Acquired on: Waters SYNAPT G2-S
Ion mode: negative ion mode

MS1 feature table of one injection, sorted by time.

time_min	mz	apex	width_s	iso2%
3.53	543.046	4.9e2	8	-
3.53	317.197	4.6e2	10	-
3.55	363.167	4.3e3	5	-
3.55	483.117	8.9e2	8	-
3.55	261.135	7.4e2	7	-
3.55	461.134	7.1e2	4	-
3.55	313.093	5.5e2	4	-
3.55	348.115	4.1e2	5	-
3.55	637.143	3.8e2	5	-
3.55	430.212	3.2e2	19	-
3.56	371.081	3.6e3	4	-
3.56	380.176	2.9e3	5	-
3.56	240.124	1.8e3	4	-
3.56	491.121	1.5e3	5	-
3.56	217.144	1.0e3	4	-
3.56	163.040	7.6e2	8	-
3.56	197.082	7.0e2	5	-
3.56	469.049	5.5e2	3	-
3.56	332.117	5.4e2	16	-
3.56	389.145	4.4e2	12	-
3.56	419.192	4.4e2	3	-
3.56	278.880	3.6e2	18	-
3.56	244.155	2.9e2	4	-
3.58	242.140	4.9e3	5	-
3.58	567.045	4.2e3	5	9
3.58	469.076	3.8e3	4	-
3.58	321.156	2.6e3	7	-
3.58	399.167	1.9e3	5	-
3.58	895.197	1.3e3	3	-
3.58	583.014	1.3e3	4	-
3.58	651.159	7.1e2	5	-
3.58	385.093	6.1e2	4	-
3.58	272.065	5.8e2	5	-
3.60	309.146	2.0e3	4	-
3.60	231.124	6.6e2	6	-
3.60	417.214	6.4e2	11	-
3.60	406.209	4.9e2	3	-
3.60	485.053	4.9e2	4	-
3.60	477.235	4.9e2	4	-
3.60	392.184	4.3e2	7	-
3.60	362.090	3.8e2	4	-
3.60	238.892	3.1e2	31	-
3.62	413.146	2.3e3	4	-
3.62	404.175	4.8e2	9	-
3.62	323.061	4.6e2	26	-
3.62	559.150	3.5e2	8	-
3.62	174.955	3.5e2	15	-
3.62	171.102	3.4e2	9	-
3.62	363.077	3.0e2	29	-
3.63	336.149	4.0e3	13	-
3.63	489.069	2.6e3	4	-
3.63	359.135	2.2e3	4	-
3.63	371.171	1.6e3	6	-
3.63	344.118	1.5e3	11	-
3.63	445.044	1.4e3	4	-
3.63	691.158	1.2e3	3	-
3.63	180.912	1.1e3	17	-
3.63	177.095	8.4e2	4	-
3.63	426.089	8.3e2	4	-
3.63	137.024	7.4e2	6	-
3.63	348.150	7.3e2	6	-
3.63	266.107	7.0e2	6	-
3.63	273.171	4.2e2	8	-
3.63	393.081	3.7e2	7	-
3.65	377.146	4.6e3	6	-
3.65	239.129	4.3e3	5	-
3.65	383.172	3.5e3	5	-
3.65	193.035	1.4e3	5	-
3.65	461.073	6.4e2	5	-
3.65	497.095	6.0e2	4	-
3.65	459.058	4.7e2	4	-
3.65	481.138	4.0e2	6	-
3.65	322.133	3.4e2	9	-
3.67	184.098	1.7e3	5	-
3.67	507.153	1.7e3	5	-
3.67	194.082	1.1e3	12	-
3.67	397.080	1.0e3	5	-
3.67	389.210	9.9e2	4	-
3.67	421.163	7.8e2	21	-
3.67	336.860	5.4e2	43	-
3.67	248.990	4.3e2	23	-
3.67	251.129	3.2e2	10	-
3.67	343.141	3.0e2	21	-
3.70	449.110	3.1e3	6	-
3.70	445.079	2.0e3	5	-
3.70	116.035	2.0e3	5	-
3.70	345.156	1.7e3	8	-
3.70	547.078	1.6e3	5	-
3.70	240.124	1.5e3	6	-
3.70	273.077	1.2e3	5	-
3.70	422.149	9.2e2	7	-
3.70	543.047	6.3e2	6	-
3.70	171.139	5.0e2	5	-
3.71	439.102	4.6e3	4	-
3.71	485.108	2.8e3	3	-
3.71	805.331	1.7e3	5	-
3.71	636.178	1.6e3	3	-
3.71	253.018	9.7e2	19	-
3.71	559.051	5.0e2	4	-
3.71	273.041	4.8e2	5	-
